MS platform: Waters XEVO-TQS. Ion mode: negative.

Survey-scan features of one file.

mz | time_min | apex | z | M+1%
293.070 | 1.79 | 1.7e6 | - | -
168.309 | 1.79 | 1.5e6 | - | -
179.149 | 1.82 | 2.1e6 | - | -
179.083 | 1.82 | 2.0e6 | - | -
186.797 | 1.82 | 1.8e6 | - | -
412.443 | 1.82 | 1.8e6 | - | -
341.218 | 1.82 | 1.8e6 | - | -
404.197 | 1.82 | 1.6e6 | - | -
157.802 | 1.82 | 1.4e6 | - | -
325.989 | 1.86 | 2.3e6 | - | -
264.606 | 1.86 | 2.2e6 | - | -
152.016 | 1.86 | 2.2e6 | - | -
212.534 | 1.86 | 2.2e6 | - | -
232.951 | 1.86 | 2.1e6 | - | -
325.856 | 1.86 | 1.6e6 | - | -
116.969 | 1.86 | 1.4e6 | - | -
398.677 | 1.89 | 1.9e6 | - | -
165.849 | 1.89 | 1.9e6 | - | -
340.686 | 1.89 | 1.8e6 | - | -
178.484 | 1.89 | 1.6e6 | - | -
266.934 | 1.89 | 1.5e6 | - | -
151.617 | 1.89 | 1.4e6 | - | -
259.752 | 1.92 | 2.2e6 | - | -
182.807 | 1.92 | 2.0e6 | - | -
233.150 | 1.92 | 1.7e6 | - | -
326.188 | 1.92 | 1.7e6 | - | -
213.066 | 1.92 | 1.6e6 | - | -
222.842 | 1.92 | 1.5e6 | - | -
306.570 | 1.92 | 1.4e6 | - | -
200.098 | 1.92 | 1.3e6 | - | -
150.553 | 1.96 | 2.1e6 | - | -
187.263 | 1.96 | 1.7e6 | - | -
166.048 | 1.96 | 1.7e6 | - | -
313.220 | 1.96 | 1.6e6 | - | -
151.152 | 1.96 | 1.6e6 | - | -
157.669 | 1.96 | 1.6e6 | - | -
221.446 | 1.99 | 2.2e6 | - | -
325.590 | 1.99 | 2.1e6 | - | -
117.102 | 1.99 | 1.9e6 | - | -
186.930 | 1.99 | 1.8e6 | - | -
266.668 | 2.02 | 2.2e6 | - | -
182.874 | 2.02 | 2.2e6 | - | -
232.485 | 2.02 | 2.1e6 | - | -
411.978 | 2.02 | 2.0e6 | - | -
266.801 | 2.02 | 1.8e6 | - | -
151.750 | 2.02 | 1.7e6 | - | -
248.978 | 2.06 | 2.1e6 | - | -
451.281 | 2.06 | 2.1e6 | - | -
186.997 | 2.06 | 2.0e6 | - | -
158.001 | 2.06 | 1.4e6 | - | -
132.996 | 2.09 | 1.9e6 | - | -
186.664 | 2.12 | 2.1e6 | - | -
201.428 | 2.12 | 1.9e6 | - | -
132.531 | 2.12 | 1.7e6 | - | -
248.712 | 2.12 | 1.6e6 | - | -
233.084 | 2.16 | 2.1e6 | - | -
201.229 | 2.19 | 1.8e6 | - | -
198.169 | 2.22 | 2.2e6 | - | -
201.761 | 2.22 | 2.1e6 | - | -
232.552 | 2.22 | 2.1e6 | - | -
201.295 | 2.22 | 2.1e6 | - | -
150.952 | 2.22 | 1.9e6 | - | -
158.201 | 2.22 | 1.7e6 | - | -
186.598 | 2.22 | 1.6e6 | - | -
150.819 | 2.22 | 1.6e6 | - | -
201.561 | 2.22 | 1.5e6 | - | -
205.751 | 2.22 | 1.4e6 | - | -
256.493 | 2.26 | 1.9e6 | - | -
527.760 | 2.26 | 1.4e6 | - | -
195.110 | 2.29 | 2.0e6 | - | -
108.390 | 2.29 | 1.9e6 | - | -
258.887 | 2.29 | 1.3e6 | - | -
158.666 | 2.29 | 1.2e6 | - | -
258.421 | 2.32 | 2.2e6 | - | -
136.920 | 2.36 | 1.8e6 | - | -
256.426 | 2.36 | 1.5e6 | - | -
133.063 | 2.36 | 1.5e6 | - | -
258.488 | 2.42 | 1.8e6 | - | -
256.227 | 2.42 | 1.7e6 | - | -
158.533 | 2.42 | 1.5e6 | - | -
222.044 | 2.46 | 2.3e6 | - | -
261.614 | 2.46 | 1.5e6 | - | -
219.251 | 2.49 | 1.8e6 | - | -
258.288 | 2.49 | 1.6e6 | - | -
253.899 | 2.49 | 1.6e6 | - | -
136.853 | 2.52 | 2.2e6 | - | -
434.389 | 2.52 | 2.2e6 | - | -
451.082 | 2.52 | 1.9e6 | - | -
258.222 | 2.56 | 1.6e6 | - | -
61.771 | 2.56 | 1.5e6 | - | -
412.975 | 2.59 | 2.2e6 | - | -
111.117 | 2.59 | 1.9e6 | - | -
256.293 | 2.59 | 1.3e6 | - | -
527.959 | 2.63 | 2.3e6 | - | -
401.404 | 2.63 | 2.1e6 | - | -
258.820 | 2.63 | 1.6e6 | - | -
256.360 | 2.73 | 2.1e6 | - | -
221.313 | 2.73 | 2.0e6 | - | -
110.452 | 2.73 | 1.9e6 | - | -
376.199 | 2.79 | 2.3e6 | - | -
441.838 | 2.79 | 2.0e6 | 3 | 132
441.040 | 2.83 | 2.2e6 | - | -
413.441 | 2.83 | 2.1e6 | - | -
414.571 | 2.83 | 2.0e6 | - | -
375.600 | 2.89 | 2.2e6 | - | -
439.510 | 2.89 | 2.0e6 | - | -
375.667 | 2.89 | 1.9e6 | - | -
256.626 | 2.89 | 1.8e6 | - | -
451.148 | 2.93 | 2.1e6 | - | -
442.237 | 2.93 | 2.0e6 | - | -
258.554 | 2.96 | 2.0e6 | - | -
256.559 | 2.96 | 1.7e6 | - | -
255.096 | 2.99 | 2.3e6 | - | -
258.222 | 2.99 | 2.2e6 | - | -
603.906 | 2.99 | 2.0e6 | 3 | 121
258.754 | 2.99 | 1.6e6 | - | -
168.775 | 3.03 | 1.9e6 | - | -
165.184 | 3.03 | 1.9e6 | - | -
604.039 | 3.09 | 1.9e6 | - | -
432.461 | 3.16 | 1.8e6 | - | -
442.370 | 3.16 | 1.8e6 | - | -
99.013 | 3.16 | 1.7e6 | - | -
406.125 | 3.19 | 1.9e6 | - | -
424.081 | 3.19 | 1.6e6 | - | -
168.575 | 3.19 | 1.5e6 | - | -
384.046 | 3.23 | 1.8e6 | - | -
405.992 | 3.23 | 1.7e6 | - | -
411.446 | 3.26 | 2.3e6 | - | -
415.170 | 3.26 | 2.2e6 | - | -
98.614 | 3.26 | 1.8e6 | - | -
98.680 | 3.26 | 1.6e6 | - | -
414.771 | 3.26 | 1.4e6 | - | -
136.255 | 3.29 | 2.1e6 | - | -
384.179 | 3.29 | 2.0e6 | - | -
98.813 | 3.29 | 1.7e6 | - | -
373.738 | 3.29 | 1.6e6 | - | -
158.334 | 3.36 | 2.3e6 | - | -
99.079 | 3.36 | 2.2e6 | - | -
179.615 | 3.36 | 1.4e6 | - | -
261.813 | 3.39 | 1.9e6 | - | -
193.182 | 3.43 | 1.8e6 | - | -
179.083 | 3.43 | 1.5e6 | - | -
166.447 | 3.43 | 1.5e6 | - | -
166.846 | 3.43 | 1.4e6 | - | -
168.974 | 3.43 | 1.4e6 | - | -
168.642 | 3.46 | 2.1e6 | - | -
196.573 | 3.46 | 2.0e6 | - | -
137.585 | 3.46 | 2.0e6 | - | -
137.119 | 3.46 | 1.9e6 | - | -
193.980 | 3.46 | 1.6e6 | - | -
161.659 | 3.46 | 1.2e6 | - | -
157.802 | 3.46 | 1.2e6 | - | -
98.747 | 3.49 | 2.1e6 | - | -
98.547 | 3.49 | 1.5e6 | - | -
178.883 | 3.49 | 1.4e6 | - | -
179.482 | 3.49 | 1.2e6 | - | -
205.817 | 3.53 | 1.6e6 | - | -
161.393 | 3.53 | 8.4e5 | - | -
138.316 | 3.56 | 1.9e6 | - | -
198.834 | 3.56 | 1.7e6 | - | -
163.255 | 3.56 | 1.7e6 | - | -
205.950 | 3.56 | 1.5e6 | - | -
193.780 | 3.59 | 2.2e6 | - | -
256.692 | 3.59 | 1.7e6 | - | -
256.426 | 3.59 | 1.7e6 | - | -
166.913 | 3.59 | 1.4e6 | - | -
137.452 | 3.59 | 1.3e6 | - | -
207.413 | 3.59 | 1.3e6 | - | -
258.621 | 3.63 | 2.2e6 | - | -
158.267 | 3.63 | 2.1e6 | - | -
178.617 | 3.63 | 2.1e6 | - | -
161.792 | 3.63 | 1.9e6 | - | -
161.593 | 3.63 | 1.5e6 | - | -
208.012 | 3.63 | 1.5e6 | - | -
166.979 | 3.63 | 1.4e6 | - | -
207.879 | 3.63 | 1.2e6 | - | -
200.231 | 3.63 | 1.1e6 | - | -
193.448 | 3.66 | 2.3e6 | - | -
159.065 | 3.66 | 2.1e6 | - | -
166.248 | 3.66 | 1.8e6 | - | -
194.046 | 3.66 | 1.7e6 | - | -
138.250 | 3.66 | 1.5e6 | - | -
198.967 | 3.66 | 1.4e6 | - | -
207.812 | 3.66 | 1.4e6 | - | -
166.314 | 3.66 | 1.3e6 | - | -
205.684 | 3.66 | 1.2e6 | - | -
221.978 | 3.70 | 2.1e6 | - | -
219.849 | 3.70 | 2.1e6 | - | -
198.768 | 3.70 | 2.0e6 | - | -
178.684 | 3.70 | 2.0e6 | - | -
98.481 | 3.70 | 1.6e6 | - | -
261.215 | 3.70 | 1.5e6 | - | -
256.825 | 3.70 | 1.4e6 | - | -
205.751 | 3.70 | 1.0e6 | - | -
219.317 | 3.73 | 2.2e6 | - | -
166.580 | 3.73 | 2.0e6 | - | -
258.820 | 3.73 | 1.9e6 | - | -
256.958 | 3.73 | 1.6e6 | - | -
178.484 | 3.73 | 1.6e6 | - | -
221.246 | 3.73 | 1.5e6 | - | -
150.553 | 3.73 | 1.4e6 | - | -
258.887 | 3.73 | 1.3e6 | - | -
197.039 | 3.73 | 1.2e6 | - | -
205.884 | 3.73 | 1.2e6 | - | -
259.020 | 3.73 | 9.7e5 | - | -
193.381 | 3.76 | 2.2e6 | - | -
219.517 | 3.76 | 2.1e6 | - | -
221.313 | 3.76 | 1.8e6 | - | -
258.222 | 3.76 | 1.7e6 | - | -
159.132 | 3.76 | 1.6e6 | - | -
256.293 | 3.76 | 1.4e6 | - | -
256.559 | 3.76 | 1.2e6 | - | -
166.647 | 3.76 | 1.2e6 | - | -
222.111 | 3.76 | 1.2e6 | - | -
207.679 | 3.76 | 1.0e6 | - | -
221.446 | 3.80 | 2.2e6 | - | -
221.512 | 3.80 | 2.1e6 | - | -
198.901 | 3.80 | 1.9e6 | - | -
198.701 | 3.80 | 1.4e6 | - | -
207.347 | 3.80 | 1.2e6 | - | -
207.613 | 3.80 | 1.1e6 | - | -
255.096 | 3.83 | 1.9e6 | - | -
219.450 | 3.83 | 1.9e6 | - | -
256.626 | 3.83 | 1.7e6 | - | -
196.773 | 3.83 | 1.5e6 | - | -
223.773 | 3.83 | 1.2e6 | - | -
166.514 | 3.83 | 1.2e6 | - | -
162.058 | 3.83 | 1.1e6 | - | -
265.338 | 3.83 | 8.5e5 | - | -
256.227 | 3.86 | 2.3e6 | - | -
193.913 | 3.86 | 2.3e6 | - | -
166.780 | 3.86 | 1.7e6 | - | -
260.284 | 3.86 | 1.7e6 | - | -
166.846 | 3.86 | 1.6e6 | - | -
196.507 | 3.90 | 1.5e6 | - | -
193.182 | 3.90 | 1.2e6 | - | -
161.260 | 3.93 | 1.8e6 | - | -
178.750 | 3.93 | 1.7e6 | - | -
98.680 | 3.93 | 1.7e6 | - | -
158.201 | 3.93 | 1.6e6 | - | -
166.713 | 3.93 | 1.6e6 | - | -
163.721 | 3.93 | 1.5e6 | - | -
168.509 | 3.93 | 1.4e6 | - | -
209.009 | 3.93 | 1.3e6 | - | -
267.466 | 3.93 | 1.2e6 | - | -
253.567 | 3.93 | 1.0e6 | - | -
163.322 | 3.93 | 6.8e5 | - | -
135.191 | 3.96 | 1.5e6 | - | -
187.329 | 3.96 | 9.0e5 | - | -
150.753 | 3.96 | 6.0e5 | - | -
166.913 | 4.00 | 1.2e6 | - | -
208.677 | 4.00 | 1.1e6 | - | -
266.601 | 4.00 | 7.9e5 | - | -
137.718 | 4.03 | 2.2e6 | - | -
210.672 | 4.06 | 1.2e6 | - | -
235.744 | 4.06 | 8.4e5 | - | -
286.552 | 4.06 | 7.6e5 | - | -
235.411 | 4.10 | 9.0e5 | - | -
138.250 | 4.13 | 1.6e6 | - | -
235.810 | 4.13 | 5.9e5 | - | -
113.045 | 4.16 | 7.5e5 | - | -
464.249 | 4.20 | 7.3e5 | - | -
131.068 | 4.20 | 4.4e5 | - | -
454.540 | 4.20 | 3.1e5 | - | -
128.407 | 4.23 | 1.9e6 | - | -
296.794 | 4.23 | 1.7e6 | - | -
548.509 | 4.23 | 1.7e6 | - | -
130.669 | 4.23 | 8.2e5 | - | -
532.615 | 4.23 | 7.2e5 | - | -
370.480 | 4.23 | 5.7e5 | - | -
296.594 | 4.26 | 1.9e6 | 3 | 61
129.205 | 4.26 | 1.6e6 | - | -
296.661 | 4.26 | 1.4e6 | - | -
286.286 | 4.26 | 7.7e5 | - | -
296.195 | 4.30 | 1.6e6 | - | -
138.050 | 4.30 | 1.6e6 | - | -
370.214 | 4.30 | 1.4e6 | - | -
129.272 | 4.30 | 1.4e6 | - | -
708.383 | 4.30 | 7.6e5 | - | -
112.979 | 4.40 | 6.6e5 | - | -
296.727 | 4.43 | 2.2e6 | - | -
112.912 | 4.43 | 8.6e5 | - | -
296.262 | 4.43 | 8.0e5 | - | -
364.760 | 4.43 | 3.0e5 | - | -
128.341 | 4.46 | 1.5e6 | - | -
112.779 | 4.46 | 1.0e6 | - | -
380.322 | 4.46 | 1.0e6 | 3 | 96
422.485 | 4.46 | 7.5e5 | - | -
113.112 | 4.46 | 6.5e5 | - | -
212.867 | 4.46 | 6.2e5 | - | -
286.353 | 4.46 | 5.7e5 | - | -
190.655 | 4.46 | 4.7e5 | - | -
800.224 | 4.46 | 4.7e5 | - | -
280.567 | 4.46 | 4.4e5 | - | -
380.256 | 4.50 | 2.0e6 | 3 | 108
128.407 | 4.50 | 1.8e6 | - | -
296.395 | 4.50 | 1.5e6 | - | -
548.708 | 4.50 | 1.4e6 | - | -
296.927 | 4.50 | 1.4e6 | - | -
548.309 | 4.50 | 1.3e6 | 3 | 76
296.528 | 4.50 | 1.3e6 | - | -
296.661 | 4.50 | 1.1e6 | - | -
296.461 | 4.50 | 1.0e6 | - | -
380.389 | 4.50 | 9.9e5 | - | -
231.820 | 4.50 | 9.2e5 | - | -
364.827 | 4.50 | 9.0e5 | - | -
131.001 | 4.50 | 7.5e5 | - | -
296.328 | 4.50 | 7.3e5 | - | -
380.189 | 4.50 | 7.3e5 | - | -
112.580 | 4.50 | 7.2e5 | - | -
632.636 | 4.50 | 7.0e5 | - | -
112.447 | 4.50 | 4.3e5 | - | -
464.449 | 4.50 | 3.6e5 | - | -
150.487 | 4.50 | 3.2e5 | - | -
422.419 | 4.53 | 1.3e6 | - | -
151.883 | 4.53 | 3.4e5 | - | -
138.183 | 4.56 | 1.4e6 | - | -
178.484 | 4.56 | 1.2e6 | - | -
422.818 | 4.56 | 5.9e5 | - | -
178.617 | 4.60 | 1.5e6 | - | -
450.018 | 4.60 | 1.4e6 | - | -
137.452 | 4.60 | 1.2e6 | - | -
179.016 | 4.60 | 1.0e6 | - | -
112.646 | 4.60 | 8.6e5 | - | -
450.616 | 4.60 | 7.4e5 | - | -
450.151 | 4.63 | 1.3e6 | - | -
213.066 | 4.63 | 5.9e5 | - | -
178.817 | 4.67 | 1.5e6 | - | -
178.684 | 4.67 | 1.3e6 | - | -
286.619 | 4.67 | 5.3e5 | - | -
423.283 | 4.67 | 5.3e5 | - | -
178.551 | 4.70 | 1.4e6 | - | -
137.984 | 4.70 | 1.3e6 | - | -
450.217 | 4.70 | 1.3e6 | - | -
421.488 | 4.70 | 6.8e5 | - | -
112.713 | 4.70 | 6.5e5 | - | -
132.930 | 4.73 | 2.1e6 | - | -
422.086 | 4.73 | 1.8e6 | - | -
179.083 | 4.73 | 1.5e6 | - | -
132.331 | 4.73 | 1.5e6 | - | -
179.216 | 4.73 | 1.1e6 | - | -
249.044 | 4.73 | 3.3e5 | - | -
280.900 | 4.73 | 3.2e5 | - | -
179.149 | 4.77 | 1.3e6 | - | -
150.819 | 4.77 | 1.1e6 | - | -
136.587 | 4.77 | 1.1e6 | - | -
449.685 | 4.77 | 9.4e5 | - | -
136.986 | 4.77 | 7.2e5 | - | -
180.147 | 4.77 | 5.9e5 | - | -
178.750 | 4.80 | 2.0e6 | - | -
137.585 | 4.80 | 1.3e6 | - | -
133.063 | 4.80 | 1.2e6 | - | -
178.418 | 4.80 | 7.7e5 | - | -
267.000 | 4.80 | 6.7e5 | - | -
182.807 | 4.80 | 6.3e5 | - | -
133.129 | 4.80 | 3.2e5 | - | -
134.858 | 4.83 | 1.4e6 | - | -
134.260 | 4.83 | 1.3e6 | - | -
150.686 | 4.83 | 8.4e5 | - | -
212.667 | 4.83 | 7.4e5 | - | -
150.620 | 4.83 | 7.2e5 | - | -
112.580 | 4.83 | 6.6e5 | - | -
423.416 | 4.83 | 4.1e5 | - | -
422.153 | 4.87 | 1.9e6 | - | -
450.284 | 4.87 | 1.8e6 | - | -
155.275 | 4.87 | 1.3e6 | - | -
150.886 | 4.87 | 7.4e5 | - | -
134.326 | 4.90 | 1.5e6 | - | -
422.618 | 4.90 | 8.1e5 | 3 | 78
96.685 | 4.90 | 5.7e5 | - | -
451.082 | 4.90 | 4.7e5 | - | -
150.487 | 4.90 | 3.8e5 | - | -
132.597 | 4.93 | 2.1e6 | - | -
449.885 | 4.93 | 1.3e6 | - | -
179.282 | 4.93 | 1.2e6 | - | -
128.341 | 4.93 | 5.5e5 | - | -
451.215 | 4.93 | 5.3e5 | - | -
98.614 | 4.97 | 1.1e6 | - | -
138.050 | 4.97 | 1.1e6 | - | -
136.853 | 4.97 | 1.1e6 | 3 | 44
96.885 | 4.97 | 8.3e5 | - | -
100.809 | 4.97 | 5.7e5 | - | -
179.681 | 4.97 | 5.4e5 | - | -
136.654 | 5.00 | 2.2e6 | - | -
450.350 | 5.00 | 1.7e6 | - | -
113.045 | 5.00 | 4.2e5 | - | -
132.531 | 5.03 | 2.1e6 | - | -
134.592 | 5.03 | 2.0e6 | - | -
450.084 | 5.03 | 1.7e6 | 3 | 125
137.585 | 5.03 | 1.3e6 | - | -
96.552 | 5.03 | 7.5e5 | - | -
98.880 | 5.03 | 7.2e5 | - | -
421.953 | 5.07 | 1.6e6 | - | -
178.883 | 5.07 | 1.5e6 | - | -
132.996 | 5.07 | 1.5e6 | - | -
449.951 | 5.07 | 1.3e6 | - | -
422.685 | 5.07 | 1.1e6 | 3 | 103
423.150 | 5.07 | 9.5e5 | - | -
422.751 | 5.10 | 1.6e6 | 3 | 42
421.488 | 5.10 | 6.3e5 | - | -
